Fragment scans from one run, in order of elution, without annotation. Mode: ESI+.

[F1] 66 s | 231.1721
85.8721 280
116.0675 428
118.0970 264
155.1191 328
166.1136 317
175.1131 280
183.1170 507
184.1689 280
200.1201 296
211.1183 328
212.0650 291
220.1163 270
229.1569 999
229.2147 439

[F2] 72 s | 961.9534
218.8983 271
354.9303 251
379.0119 258
505.8399 264
548.4570 219
673.3672 322
744.2815 239
828.6732 193
844.3652 193
851.7435 277
867.4462 232
907.0996 245
959.9574 999
960.0251 374

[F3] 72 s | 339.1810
215.1862 404
221.1183 250
225.1109 242
227.9177 184
245.1015 257
245.1483 242
249.0465 257
282.8937 198
289.1782 353
310.1328 330
311.1887 323
337.1057 999
337.1529 250
337.2297 213

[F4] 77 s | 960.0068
462.8978 999
516.1073 515
698.3815 625
707.9818 562
715.9531 702
717.1251 749
755.6797 625
784.0190 640
804.4017 609
833.8619 656
835.4949 531
841.1135 702
855.8796 531
956.0345 656

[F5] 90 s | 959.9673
556.8979 197
594.6501 210
637.3430 296
663.2467 217
664.0157 204
666.9012 237
689.3842 283
712.5213 250
728.4680 250
804.6039 197
811.2454 223
897.5222 223
943.9852 217
959.9628 999

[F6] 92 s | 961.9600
478.6677 268
560.4450 312
607.8315 357
609.8105 312
615.2536 205
649.8853 419
651.9774 277
675.0676 250
692.8689 294
773.0391 357
849.0507 196
850.2747 134
948.1848 241
959.9572 999

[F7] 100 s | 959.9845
476.0156 216
503.1628 271
650.9366 160
654.2822 185
690.8541 259
693.3674 204
695.4180 216
721.4005 296
799.9370 247
814.8159 240
878.9864 333
921.0006 197
958.1586 210
959.9733 999

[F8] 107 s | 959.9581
132.9874 316
358.2796 330
561.4545 235
594.5732 294
712.5010 213
757.6507 272
777.3514 272
809.4619 264
825.1261 353
839.9480 323
913.3459 235
914.0799 213
957.9865 206
959.9683 999

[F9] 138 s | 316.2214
114.8515 306
115.1461 468
131.0026 351
132.0800 999
132.1075 306
185.1237 306
204.1269 342
227.1734 324
234.0676 423
238.1196 477
263.0974 522
273.1609 423
301.1665 432
305.1031 324

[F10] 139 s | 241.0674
123.1119 128
129.0666 169
139.1087 169
159.0641 132
164.0118 132
181.0500 175
181.0866 119
189.8765 138
197.1261 257
212.0767 150
225.1261 257
239.0812 260
239.1310 225
241.0687 999

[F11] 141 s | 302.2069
80.0625 999
132.0981 666
133.0882 575
133.9414 726
137.0644 818
144.0819 560
171.1116 848
181.0462 757
185.1288 575
199.1778 726
237.0302 530
240.0981 681
245.1389 741
271.0625 651

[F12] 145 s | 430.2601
168.0870 964
185.1182 824
215.0112 841
217.1704 981
244.8463 806
246.1529 929
264.1539 929
312.2396 753
325.2334 753
329.1828 701
342.2226 964
411.1079 806
412.9744 841
428.2192 999

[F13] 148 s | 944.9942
181.8506 679
327.2355 905
463.2913 641
503.1131 830
607.4879 717
685.0223 773
685.1577 773
692.6592 660
783.0207 679
817.8004 679
853.1556 641
884.1266 679
896.9974 830
945.0051 999

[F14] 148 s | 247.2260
86.0954 70
135.0494 81
155.8123 173
159.0839 205
173.1511 221
177.0462 162
194.8784 184
199.1750 140
208.0008 254
242.2154 151
243.9935 178
245.0860 189
245.1296 205
245.1824 999

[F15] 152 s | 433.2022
202.0591 206
216.0895 178
247.1313 198
260.0939 182
272.1781 218
305.8403 182
348.1391 166
352.1800 154
353.1742 170
399.6913 154
407.9301 154
426.7502 190
427.1779 194
433.2026 999

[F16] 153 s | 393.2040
149.0406 702
151.0373 594
154.0065 675
173.0255 567
185.1607 999
193.9072 769
202.0816 715
213.1591 864
227.1762 580
238.1317 540
265.1512 689
274.9168 689
320.1600 580
341.1520 594

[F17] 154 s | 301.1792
108.0672 358
132.0799 269
146.0548 262
149.0552 317
170.0623 255
188.0734 262
205.1062 262
224.8215 344
241.0681 999
283.9762 276
285.1230 262
286.3524 434
287.1478 310
299.2661 358

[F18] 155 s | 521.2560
120.0800 284
185.0343 358
250.0812 238
269.1656 352
279.1206 244
381.1269 284
382.1729 318
407.1869 267
410.1723 255
425.1975 244
467.7017 363
480.4969 386
499.0059 318
521.2559 999

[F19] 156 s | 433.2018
155.9639 53
167.0486 55
209.1419 54
255.0977 61
304.1404 53
313.1016 52
315.1688 77
375.8799 63
407.6847 59
423.9546 87
429.2204 54
431.1565 65
431.2019 61
433.2039 999

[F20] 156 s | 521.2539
135.0494 474
197.2444 396
273.1145 465
307.1258 500
461.1261 396
479.4997 586
489.4967 577
498.4854 551
498.9788 396
516.1925 448
519.2402 508
519.3037 534
519.5169 491
521.2571 999

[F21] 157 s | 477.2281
177.9291 185
186.0805 167
207.1117 185
213.1007 226
247.1216 167
405.7137 316
420.7475 271
424.2494 253
432.3390 181
454.1687 190
459.2728 181
464.2510 267
475.2305 226
477.2322 999

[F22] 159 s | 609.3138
130.9797 636
353.1966 605
477.2711 620
539.2903 726
557.2552 605
563.0444 711
563.2191 681
582.7324 560
592.6039 741
594.7037 999
601.6500 772
606.3115 651
607.7875 575
609.3075 833

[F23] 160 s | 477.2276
129.1028 166
144.1060 185
147.0115 180
159.0967 259
192.0384 199
230.1258 176
278.9977 185
303.0727 245
362.1743 185
427.2646 264
459.2780 171
468.1928 268
472.9247 305
477.2300 999

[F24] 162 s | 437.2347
113.0985 257
186.1189 232
203.0080 163
219.0577 216
226.1576 204
270.1626 171
298.1347 179
367.8474 228
409.2177 212
431.8226 200
434.1773 175
434.2206 163
435.2161 212
437.2411 999

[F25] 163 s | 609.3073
148.0607 263
169.1078 224
187.8279 243
390.1279 243
415.1859 269
447.7325 275
473.2881 250
516.8625 301
527.5506 365
536.2213 371
600.3085 243
602.8568 352
607.7682 288
609.3121 999

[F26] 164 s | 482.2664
119.9362 916
185.0912 666
228.1043 700
243.0496 683
267.1645 849
433.9137 716
441.3624 750
446.1967 750
455.2134 666
479.2518 816
480.2326 999
480.2616 816
480.4944 733
480.6878 983

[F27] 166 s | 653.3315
156.9424 535
323.1764 619
352.1501 521
394.3021 507
427.0052 844
450.1192 549
487.0079 704
487.1397 577
569.5807 507
590.2856 535
609.7864 535
634.3021 690
638.1275 999
649.9821 830

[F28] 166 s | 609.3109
213.1301 285
214.1308 368
332.1506 406
365.1420 285
372.9417 360
373.2493 346
505.2362 300
506.2389 285
537.2079 308
537.2679 323
560.1721 308
606.6498 360
607.2775 496
609.3051 999

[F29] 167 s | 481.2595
129.0596 210
184.0229 241
199.0543 251
263.0841 241
271.0953 241
305.2382 210
371.1678 297
385.1899 195
395.2824 195
468.9244 236
475.1990 277
478.2168 328
479.2653 246
481.2596 999

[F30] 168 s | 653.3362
157.1318 288
241.0737 251
272.1023 241
303.1485 246
317.0761 314
412.2100 256
538.6338 293
555.5975 293
566.3027 324
569.6514 335
574.9126 366
579.6372 272
597.2785 298
653.3357 999

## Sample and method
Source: Homo sapiens
Instrument: maXis
Preparation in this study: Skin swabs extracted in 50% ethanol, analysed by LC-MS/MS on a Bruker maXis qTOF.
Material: facial skin swab
Time: day 7
Dataset: 3D molecular analysis of skin surface Time Course -man-Face. MS/MS Data
